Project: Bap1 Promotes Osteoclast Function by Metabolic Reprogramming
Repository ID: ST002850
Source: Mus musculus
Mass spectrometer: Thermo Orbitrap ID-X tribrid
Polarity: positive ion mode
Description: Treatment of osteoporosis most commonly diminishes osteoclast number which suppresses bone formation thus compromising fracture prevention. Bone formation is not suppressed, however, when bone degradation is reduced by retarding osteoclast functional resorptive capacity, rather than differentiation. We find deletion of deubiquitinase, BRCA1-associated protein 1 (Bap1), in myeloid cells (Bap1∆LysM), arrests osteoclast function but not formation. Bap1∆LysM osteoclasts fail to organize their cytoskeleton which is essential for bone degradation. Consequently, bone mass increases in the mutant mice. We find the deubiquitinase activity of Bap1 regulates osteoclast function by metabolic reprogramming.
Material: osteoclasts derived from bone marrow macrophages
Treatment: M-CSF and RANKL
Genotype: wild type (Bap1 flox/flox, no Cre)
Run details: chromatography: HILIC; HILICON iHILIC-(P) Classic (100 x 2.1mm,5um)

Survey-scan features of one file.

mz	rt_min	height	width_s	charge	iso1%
138.091	15.04	1.6e5	60	-	-
171.113	15.04	6.2e4	12	-	-
139.123	15.04	3.0e3	42	-	-
176.976	15.10	4.7e3	25	-	-
102.128	15.14	3.3e4	23	-	-
83.061	15.14	2.6e4	8	-	-
151.096	15.14	1.3e4	15	-	-
146.981	15.20	9.9e4	17	-	-
171.113	15.20	6.4e4	12	-	-
74.097	15.20	5.7e4	15	-	-
278.694	15.20	2.2e4	29	2	40
284.197	15.20	3.1e3	23	-	-
138.091	15.23	1.7e5	8	-	-
154.097	15.26	4.0e3	62	-	-
214.099	15.26	3.4e3	68	-	-
103.131	15.26	3.4e3	35	-	-
198.953	15.30	9.0e4	19	-	-
136.062	15.30	5.1e4	12	-	-
212.164	15.30	3.4e3	95	-	-
171.113	15.33	6.8e4	12	-	-
214.927	15.33	3.0e3	62	-	-
90.091	15.36	1.3e5	8	-	-
116.002	15.39	3.8e3	33	-	-
146.980	15.43	1.2e5	27	-	-
313.176	15.43	3.3e3	74	-	-
115.087	15.46	4.8e4	21	-	-
161.096	15.46	3.4e3	37	-	-
198.953	15.49	9.2e4	21	-	-
296.926	15.49	4.4e3	103	-	-
213.148	15.49	3.1e3	48	-	-
102.128	15.52	3.4e4	10	-	-
111.080	15.52	7.3e3	15	-	-
173.479	15.55	1.2e4	10	-	-
176.967	15.55	4.1e3	33	-	-
124.084	15.59	3.7e3	91	-	-
256.175	15.59	3.2e3	50	-	-
167.107	15.59	3.0e3	29	-	-
442.870	15.62	3.1e3	12	-	-
436.831	15.62	3.1e3	48	-	-
171.113	15.65	6.6e4	13	-	-
146.980	15.68	1.3e5	17	-	-
748.827	15.71	3.0e3	37	-	-
382.903	15.78	3.1e3	15	-	-
74.096	15.81	8.1e4	40	-	-
102.128	15.81	4.5e4	21	-	-
146.980	15.84	1.5e5	15	-	-
518.840	15.84	3.5e3	8	-	-
